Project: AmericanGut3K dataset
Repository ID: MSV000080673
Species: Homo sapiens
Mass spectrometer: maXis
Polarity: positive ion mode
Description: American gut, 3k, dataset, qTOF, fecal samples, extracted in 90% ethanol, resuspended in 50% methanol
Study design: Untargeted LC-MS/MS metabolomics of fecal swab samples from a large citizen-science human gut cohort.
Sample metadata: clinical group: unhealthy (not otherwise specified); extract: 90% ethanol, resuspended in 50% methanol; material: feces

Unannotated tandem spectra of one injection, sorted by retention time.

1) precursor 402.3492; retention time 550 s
136.0519 0.09
137.0597 0.26
138.0661 0.11
149.0964 0.01
150.0669 0.04
151.0729 0.01
163.0743 0.03
177.0912 0.20
178.0948 0.02
191.1084 0.02
192.1138 0.01
402.3493 1.00

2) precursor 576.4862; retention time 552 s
227.2005 1.00
228.2038 0.15
576.4879 0.07

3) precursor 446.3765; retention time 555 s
111.0831 0.12
112.1203 0.15
123.1203 0.13
139.0795 0.16
151.0800 0.12
155.1823 0.12
165.0882 0.46
175.1360 0.21
177.0958 0.11
181.0863 0.11
189.0943 0.18
189.1281 0.12
193.0855 0.14
202.0966 0.16
204.1136 0.14
205.1267 0.14
207.1936 0.12
217.1308 0.12
265.2554 0.11
307.3015 0.30
399.2348 0.18
416.3529 0.12
427.3618 0.15
428.3643 1.00
429.3721 0.26
443.3380 0.20
444.3340 0.27
446.3804 0.58

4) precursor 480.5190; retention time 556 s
87.0460 0.24
98.9833 0.31
116.9956 0.11
117.0681 0.09
127.1497 0.10
131.0256 0.08
143.0735 0.09
144.0827 0.16
145.0894 0.07
163.1483 0.10
186.1197 0.09
202.1602 0.09
209.0125 0.07
221.0749 0.10
228.2336 0.07
255.0984 0.10
256.2874 0.08
261.1361 0.07
271.1545 0.08
284.2814 0.07
382.0794 0.08
382.4054 0.07
413.4121 0.10
437.3683 0.07
443.4162 0.08
478.3831 0.09
478.5091 0.19
480.5160 1.00

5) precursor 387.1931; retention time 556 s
95.0853 0.06
96.0882 0.09
190.1657 0.06
220.2212 0.09
228.1852 0.04
230.1120 0.05
273.1049 0.06
288.0714 0.05
320.2605 0.04
325.2636 0.06
339.3402 0.10
341.1967 0.06
342.2061 0.08
367.3214 0.05
371.2256 0.10
385.2935 0.05
387.1967 1.00

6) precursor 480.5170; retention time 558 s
87.0432 0.09
97.0980 0.06
98.9847 0.13
113.0628 0.04
123.1184 0.04
133.0865 0.10
151.0724 0.05
170.2028 0.04
175.1334 0.04
195.1135 0.04
204.0928 0.03
243.2448 0.04
256.2680 0.06
282.2811 0.04
283.2617 0.06
284.1837 0.06
294.2673 0.06
307.0663 0.04
311.1267 0.04
315.1677 0.06
326.8574 0.04
434.3796 0.05
463.4255 0.05
464.4028 0.05
465.3886 0.05
466.3697 0.06
478.4372 0.04
480.5150 1.00

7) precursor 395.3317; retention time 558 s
87.0441 0.08
94.0749 0.07
99.1176 0.06
109.0989 0.08
131.0870 0.07
134.1068 0.08
137.1292 0.06
139.1500 0.04
160.1341 0.05
174.1006 0.06
199.1490 0.04
245.1878 0.07
251.1855 0.04
309.2315 0.06
348.1734 0.05
393.2038 0.06
393.2269 0.07
393.2961 0.12
393.3469 0.07
395.3322 1.00

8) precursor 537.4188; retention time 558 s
87.0447 0.12
89.0585 0.21
124.0801 0.11
135.1229 0.25
142.0761 0.09
154.0957 0.14
183.2212 0.14
185.1338 0.11
195.1428 0.11
198.9129 0.12
223.0622 0.09
225.0518 0.10
234.2242 0.10
255.2272 0.10
282.2771 1.00
283.2823 0.35
284.2805 0.13
298.2370 0.31
299.3010 0.33
314.1815 0.11
316.2438 0.14
327.2079 0.16
386.3839 0.11
472.1440 0.11
476.3226 0.13
483.3819 0.09
534.4105 0.17
535.4175 0.11

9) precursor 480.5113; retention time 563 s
87.0446 0.15
98.9814 0.10
101.0977 0.03
133.0853 0.04
180.1062 0.05
197.0739 0.03
209.2086 0.03
227.2080 0.03
228.2103 0.03
235.8959 0.03
246.0871 0.05
257.2395 0.06
263.2755 0.05
272.2428 0.03
292.3097 0.03
385.3492 0.03
385.3785 0.03
386.3826 0.05
410.1752 0.03
432.3543 0.04
434.3741 0.03
437.3660 0.03
437.4016 0.03
448.3677 0.04
464.3806 0.03
464.4808 0.03
477.4062 0.04
480.5139 1.00

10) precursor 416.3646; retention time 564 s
150.0675 0.10
151.0752 0.63
152.0798 0.08
177.0910 0.06
191.1072 0.11
414.3748 0.03
416.3654 1.00

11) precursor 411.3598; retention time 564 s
79.0556 0.10
83.0500 0.08
91.0561 0.14
97.0641 0.44
98.0679 0.09
109.0631 0.09
119.0863 0.08
121.0666 0.19
121.1005 0.11
122.0731 0.10
133.0727 0.08
143.0803 0.09
147.0847 0.10
150.1344 0.08
151.0762 0.49
177.0901 0.10
191.1101 0.09
204.1390 0.10
207.0106 0.08
214.1701 0.08
233.1650 0.09
271.1999 0.09
293.2567 0.14
297.2583 0.09
313.1468 0.09
345.2854 0.09
353.2671 0.09
411.3622 1.00

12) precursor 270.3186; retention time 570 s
85.1012 1.00
167.1675 0.48

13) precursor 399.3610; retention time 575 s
85.1006 0.05
97.0635 0.14
109.0643 0.16
110.0656 0.06
123.0790 0.09
124.0902 0.07
135.1187 0.07
140.0632 0.06
144.0886 0.05
147.1168 0.05
178.0930 0.05
181.1044 0.07
189.1586 0.08
255.1434 0.05
275.2754 0.06
279.2693 0.06
290.2406 0.06
298.0125 0.04
318.3217 0.07
339.7946 0.06
353.2384 0.04
381.3679 0.07
397.3854 0.09
399.3593 1.00

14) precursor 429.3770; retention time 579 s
83.0874 0.05
95.0835 0.05
133.0961 0.04
135.0809 0.04
149.0971 0.11
159.0805 0.05
163.1106 0.08
164.0802 0.09
165.0905 0.56
166.0932 0.03
167.0722 0.08
176.0885 0.04
177.0893 0.05
185.0965 0.03
187.1109 0.09
187.1440 0.03
191.1061 0.07
201.1736 0.03
205.1256 0.10
205.1942 0.03
219.1433 0.07
233.1622 0.04
255.2010 0.04
303.2281 0.04
369.3460 0.06
389.3695 0.04
427.3007 0.18
429.3728 1.00

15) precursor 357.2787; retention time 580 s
78.9249 0.10
81.0690 0.06
91.0553 0.06
96.0878 0.06
107.0823 0.07
133.0987 0.08
136.1206 0.08
150.1373 0.07
163.1481 0.05
167.1081 0.07
173.1327 0.06
177.1285 0.06
189.1601 0.10
195.1291 0.05
209.1463 0.05
211.1480 0.07
215.1819 0.06
233.1518 0.07
235.1638 0.08
243.2175 0.12
247.1699 0.07
256.2153 0.07
275.1990 0.06
311.1839 0.06
338.3420 0.06
339.2743 0.07
355.2483 0.12
357.2757 1.00

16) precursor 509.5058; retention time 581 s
102.0615 0.06
188.1113 0.05
193.1587 0.05
226.2170 0.09
227.2010 0.08
248.2575 0.07
253.2668 0.18
254.2483 0.72
255.2505 0.17
257.2669 0.05
270.3191 0.08
271.2769 0.07
272.2668 0.12
281.2922 0.21
282.2424 0.05
282.2778 1.00
283.2781 0.17
299.3114 0.14
300.3061 0.05
327.3385 0.06
354.8901 0.08
399.8284 0.07
488.0523 0.07
491.3925 0.05
506.5256 0.07
506.7921 0.05
507.3316 0.10
509.5013 0.90

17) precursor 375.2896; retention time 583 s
109.0996 0.15
123.1116 0.11
133.0998 0.08
135.1113 0.09
137.1337 0.08
147.1161 0.20
149.1316 0.29
153.0992 0.12
160.1225 0.08
161.1318 0.12
163.1497 0.12
175.1449 0.11
179.1068 0.08
187.1439 0.11
188.1573 0.09
193.1239 0.32
195.1320 0.09
201.1635 0.12
229.1630 0.11
247.1727 0.09
261.1891 0.21
311.2755 0.57
321.2558 0.17
339.2664 0.49
340.2689 0.27
357.2809 1.00
358.2838 0.18
375.2870 0.84

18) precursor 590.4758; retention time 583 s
94.0424 0.06
97.0620 0.08
97.1048 0.06
128.1570 0.10
133.0981 0.07
169.0819 0.07
173.1242 0.08
205.1920 0.07
290.2182 0.09
293.2503 0.08
295.2057 0.07
327.3351 0.07
331.1736 0.06
348.2560 0.13
364.2291 0.07
369.3279 0.13
421.3449 0.06
503.3443 0.09
534.5309 0.07
555.4612 0.09
573.5807 0.07
587.4080 0.27
587.5264 0.18
588.4059 0.13
588.4553 0.06
588.5337 0.07
588.5761 0.08
590.4738 1.00

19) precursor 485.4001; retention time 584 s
81.0705 0.10
124.0496 0.11
161.0997 0.11
183.1129 0.09
187.1381 0.08
209.1324 0.07
217.1566 0.15
232.1651 0.09
247.1626 0.09
295.2470 0.15
314.3140 0.07
369.2831 0.07
386.3699 0.07
408.3618 0.08
423.3537 0.21
424.3965 0.07
425.2990 0.11
443.2347 0.11
449.3887 0.08
450.3841 0.09
467.3885 1.00
468.3854 0.34
480.8132 0.12
482.2722 0.10
482.4128 0.09
483.3630 0.16
483.4085 0.13
485.3980 0.33

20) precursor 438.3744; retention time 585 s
98.9836 0.74
203.1343 0.05
242.8250 0.04
267.1701 0.04
435.8535 0.04
436.3920 0.08
438.3721 1.00

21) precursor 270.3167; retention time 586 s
167.0658 0.03
169.1238 0.02
169.1983 0.02
215.1793 0.02
223.1910 0.03
237.1729 0.03
270.3140 1.00

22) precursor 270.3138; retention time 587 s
85.1002 0.04
88.0745 0.04
108.0949 0.03
123.0758 0.03
140.8190 0.04
251.9072 0.05
268.2663 0.03
270.3156 1.00

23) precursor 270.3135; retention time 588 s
85.1023 0.21
88.0556 0.05
99.1193 0.05
165.0765 0.04
268.2688 0.04
270.3134 1.00

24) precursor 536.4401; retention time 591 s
109.1027 0.14
119.0853 0.14
123.1201 0.27
131.0873 0.14
137.1354 0.10
145.1040 0.12
147.1147 0.16
177.1647 0.10
189.1689 0.14
195.1135 0.16
199.1458 0.12
203.1783 0.11
213.1614 0.12
242.2615 0.11
251.1784 0.15
264.2706 0.17
281.2922 0.12
282.2788 0.67
283.2813 0.20
311.3004 0.13
323.2684 0.14
380.3384 0.11
413.3193 0.13
426.7990 0.11
434.3837 0.11
444.3775 0.25
445.3740 0.15
536.4454 1.00

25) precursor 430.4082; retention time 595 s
83.0902 0.04
86.1056 0.02
90.9814 0.03
95.0855 0.02
121.1022 0.03
123.1204 0.04
128.1056 0.04
137.0951 0.02
138.0685 0.03
149.1329 0.05
152.0803 0.02
154.1052 0.03
163.1463 0.02
165.0878 0.03
203.1794 0.06
217.2047 0.02
219.1371 0.03
220.2194 0.03
235.2410 0.03
244.2102 0.02
289.2904 0.03
303.3022 0.04
313.1995 0.02
336.3275 0.03
397.3703 0.04
425.3903 0.03
428.3094 0.05
430.4033 1.00

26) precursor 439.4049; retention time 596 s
87.0456 0.05
98.9841 0.15
115.0741 0.04
133.0962 0.04
135.1204 0.04
145.0857 0.07
149.1266 0.03
186.2232 0.03
240.1455 0.04
243.1872 0.03
243.2279 0.04
269.1747 0.03
273.2229 0.03
328.2793 0.02
339.2842 0.03
343.1990 0.03
372.9722 0.04
389.3681 0.02
435.9189 0.03
436.4019 0.03
436.4555 0.04
436.6749 0.03
437.0928 0.03
437.2346 0.19
437.2941 0.04
437.3453 0.04
437.3938 0.09
439.4052 1.00

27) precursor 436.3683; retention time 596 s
98.9839 1.00
116.9975 0.07
267.1714 0.05

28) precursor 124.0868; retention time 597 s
81.0706 0.03
124.0873 1.00

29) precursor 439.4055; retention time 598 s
87.0409 0.06
98.9849 0.13
100.9888 0.02
101.0426 0.03
101.0617 0.04
102.9921 0.03
146.0587 0.03
151.1477 0.04
162.0890 0.02
191.1821 0.02
203.1311 0.04
229.1958 0.02
274.1616 0.04
315.2968 0.02
328.2864 0.02
377.2395 0.02
379.2164 0.02
388.6519 0.03
436.3929 0.07
437.1894 0.02
437.2332 0.14
437.2817 0.03
437.3936 0.07
439.4055 1.00

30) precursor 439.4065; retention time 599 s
87.0459 0.08
98.9830 0.17
99.9885 0.02
100.9894 0.02
113.1308 0.02
116.9912 0.02
133.0864 0.04
149.1338 0.03
160.0471 0.03
177.1757 0.04
186.1261 0.02
191.1781 0.02
227.1979 0.02
231.1372 0.03
255.2335 0.04
271.2037 0.06
272.2185 0.02
285.2343 0.06
377.2449 0.04
431.7565 0.06
436.4229 0.04
437.1335 0.02
437.1947 0.08
437.2383 0.15
437.2874 0.02
437.3951 0.05
439.4045 1.00

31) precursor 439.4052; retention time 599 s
87.0460 0.02
98.9834 0.21
100.9880 0.02
116.9982 0.02
133.0834 0.02
144.1450 0.03
162.0365 0.02
183.1102 0.03
189.1760 0.03
239.1490 0.02
249.1912 0.06
250.1820 0.02
268.1824 0.03
271.3206 0.03
296.3270 0.03
320.1888 0.02
335.2225 0.02
380.2416 0.02
419.2389 0.02
421.3437 0.02
436.3820 0.04
436.7964 0.03
437.1923 0.05
437.2342 0.16
437.2856 0.07
437.3896 0.05
437.4622 0.03
439.4045 1.00

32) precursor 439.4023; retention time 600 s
87.0433 0.02
98.9813 0.04
100.9885 0.02
107.9677 0.02
114.0994 0.03
116.9922 0.02
121.1043 0.04
189.1651 0.02
191.1780 0.02
203.1296 0.03
213.1624 0.02
217.1632 0.02
219.2074 0.03
250.1780 0.02
271.3199 0.02
286.2787 0.02
303.0944 0.02
309.2552 0.02
312.2500 0.02
354.9800 0.02
358.7417 0.02
394.2097 0.02
436.2784 0.02
437.1885 0.02
437.2424 0.11
437.3073 0.02
437.3900 0.06
439.4037 1.00

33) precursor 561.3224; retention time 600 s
124.0823 0.08
195.0883 0.04
209.1273 0.05
265.2817 0.06
282.2776 0.06
310.3185 0.06
317.2241 0.04
327.3242 0.04
457.2894 0.04
458.2790 0.04
515.3259 0.07
522.7345 0.04
542.4233 0.05
559.3822 1.00
559.5114 0.06
561.3223 0.68

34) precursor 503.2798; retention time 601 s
123.1140 0.09
181.9541 0.06
194.0868 0.05
195.1455 0.05
256.2715 0.08
276.2662 0.06
277.1082 0.11
280.2642 0.06
339.7662 0.05
353.2418 0.07
415.2340 0.07
443.3434 0.04
457.2770 0.13
468.2859 0.09
478.3518 0.05
489.3842 0.04
500.3699 0.07
500.4398 0.04
500.4968 0.04
501.2917 0.07
501.3473 0.23
501.4978 0.06
503.2873 1.00

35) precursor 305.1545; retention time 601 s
158.9660 0.07
184.1018 0.10
259.1770 0.13
305.1584 1.00

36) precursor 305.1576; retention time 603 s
91.0546 0.06
135.0055 0.08
277.1575 0.08
303.1301 0.06
305.1571 1.00

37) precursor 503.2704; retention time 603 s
87.0457 0.29
165.0955 0.17
165.1288 0.20
165.9259 0.22
249.1400 0.22
266.2809 0.17
387.1844 0.29
399.2385 0.17
431.3838 0.20
442.4102 0.23
447.2900 0.25
457.2829 0.86
482.9795 0.19
486.4002 0.24
489.3571 0.39
500.3560 0.19
500.4411 0.23
500.5024 0.15
501.3326 1.00
501.3659 0.92
501.4582 0.17
501.5167 0.21

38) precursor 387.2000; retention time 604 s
91.0530 0.07
149.1308 0.07
164.0658 0.07
283.1517 0.04
319.2112 0.11
339.3492 0.07
341.1977 0.14
342.1950 0.06
343.2831 0.04
371.2308 0.10
385.2510 0.19
385.2930 0.12
385.3848 0.05
387.2010 1.00

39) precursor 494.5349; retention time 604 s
98.9854 1.00
109.0994 0.30
256.2602 0.19
259.2459 0.22
262.0363 0.28
283.2774 0.23
290.8050 0.15
311.2712 0.25
327.2223 0.25
331.3044 0.18
335.8247 0.20
345.8194 0.26
380.8546 0.30
381.7997 0.20
435.1610 0.17
435.4158 0.15
436.9170 0.15
441.2067 0.17
452.1911 0.30
452.4007 0.22
453.3319 0.16
457.3413 0.20
459.2397 0.27
477.2854 0.22
477.3756 0.15
477.4519 0.22
487.9899 0.21
492.3680 0.23

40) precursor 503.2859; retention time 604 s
227.0935 0.06
241.1048 0.05
268.1788 0.04
399.2341 0.11
408.0775 0.06
433.3929 0.06
457.2815 0.03
458.2748 0.08
489.2930 0.04
500.3864 0.04
501.3278 0.15
501.3879 0.07
503.2820 1.00

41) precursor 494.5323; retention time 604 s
87.0445 0.05
98.9829 0.11
109.1008 0.04
110.1052 0.05
151.0997 0.06
171.1059 0.05
185.1403 0.04
186.1233 0.06
203.1313 0.03
232.1332 0.05
233.2298 0.04
242.1177 0.03
245.1322 0.07
267.1931 0.05
283.2621 0.04
284.2937 0.05
336.8078 0.05
354.8097 0.03
401.7977 0.05
405.3401 0.07
441.4596 0.04
453.3392 0.04
457.3568 0.03
466.4167 0.05
477.0510 0.03
492.4564 0.04
492.7665 0.05
494.5328 1.00

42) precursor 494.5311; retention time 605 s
87.0409 0.03
109.0985 0.03
113.1254 0.04
157.1244 0.05
208.0632 0.04
230.7517 0.03
231.1354 0.05
237.0334 0.07
242.2405 0.04
244.8571 0.03
246.1044 0.03
267.1649 0.03
270.2805 0.04
285.3123 0.04
328.8145 0.04
335.2972 0.03
423.4404 0.05
426.7696 0.03
435.2621 0.03
435.3606 0.03
444.7937 0.04
445.2300 0.04
457.3554 0.05
470.8148 0.05
491.3953 0.04
492.2901 0.03
492.4139 0.04
494.5285 1.00

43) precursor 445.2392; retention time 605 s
111.1136 0.06
163.0684 0.03
165.0896 0.05
179.1795 0.05
210.9851 0.04
232.1217 0.08
268.9392 0.04
271.1165 0.03
276.9932 0.05
283.9938 0.04
295.2455 0.04
375.3000 0.04
399.2319 0.04
400.2410 0.09
403.1019 0.04
425.3176 0.05
442.3950 0.05
443.2186 0.05
443.2945 0.08
443.3362 0.29
443.3956 0.04
445.2397 1.00

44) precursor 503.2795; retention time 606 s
89.0609 0.09
95.0842 0.06
147.0905 0.07
178.0274 0.04
332.2923 0.07
399.2307 0.05
437.2394 0.07
457.2747 0.12
458.2836 0.12
500.4287 0.05
500.4878 0.04
501.2772 0.06
501.3429 0.21
501.3886 0.08
503.2804 1.00

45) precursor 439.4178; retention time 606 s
98.9864 0.29
109.1021 0.12
121.1012 0.23
133.0819 0.27
149.1199 0.18
151.1202 0.21
178.1753 0.19
181.1564 0.09
189.1593 0.10
204.1599 0.10
217.1941 0.15
227.1987 0.13
231.1829 0.14
245.2007 0.17
261.1729 0.12
311.2476 0.21
421.3591 0.14
436.3974 0.18
437.0780 0.16
437.2000 0.38
437.2294 1.00
437.3978 0.18

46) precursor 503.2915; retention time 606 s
135.1157 0.08
228.1985 0.11
249.7341 0.09
262.2189 0.08
272.1751 0.08
272.2588 0.09
382.1182 0.08
418.9709 0.06
438.1782 0.06
442.4019 0.07
446.2322 0.08
457.2725 0.08
458.2931 0.06
485.3629 0.16
501.2317 0.09
501.3484 0.12
501.3804 0.12
503.2858 1.00

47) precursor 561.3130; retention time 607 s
81.0689 0.04
124.0897 0.09
134.1027 0.05
165.0990 0.06
181.0884 0.05
282.2728 0.06
321.2808 0.04
334.7010 0.05
457.2747 0.06
477.3392 0.05
503.3076 0.04
516.3203 0.04
525.3039 0.05
558.3730 0.08
558.5199 0.06
559.3801 1.00
559.5082 0.09

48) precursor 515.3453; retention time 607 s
84.0464 0.36
124.1134 0.43
147.0353 0.72
149.0456 0.34
155.0837 0.31
221.1523 0.36
256.2609 0.45
281.2340 0.34
283.2531 0.40
311.1764 0.38
317.2108 0.28
335.1262 0.50
366.9731 0.40
415.2672 0.29
469.0433 0.45
469.3354 0.33
489.8154 0.36
496.3918 0.43
511.4301 0.29
512.9750 0.38
513.3995 1.00
513.4598 0.41

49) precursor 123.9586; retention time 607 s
107.0581 1.00
113.9699 1.00

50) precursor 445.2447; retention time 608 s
131.0863 0.07
145.1052 0.04
198.1363 0.05
206.2072 0.05
220.0190 0.04
225.1795 0.05
239.1739 0.05
295.2002 0.05
338.2940 0.04
341.0179 0.04
341.2072 0.07
399.2350 0.07
400.2369 0.05
405.9789 0.04
442.4389 0.08
443.1868 0.07
443.3020 0.16
445.2404 1.00

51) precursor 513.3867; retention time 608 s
89.0591 0.10
147.0415 0.25
180.1981 0.21
191.0901 0.14
197.1353 0.13
255.2382 0.27
283.2701 0.23
317.1802 0.18
329.2313 0.09
373.3447 0.10
399.2518 0.10
489.8031 0.18
495.3978 0.11
509.5462 0.09
510.3974 0.19
510.4342 0.36
511.1766 0.10
511.3548 0.12
511.3933 0.22
513.3934 1.00
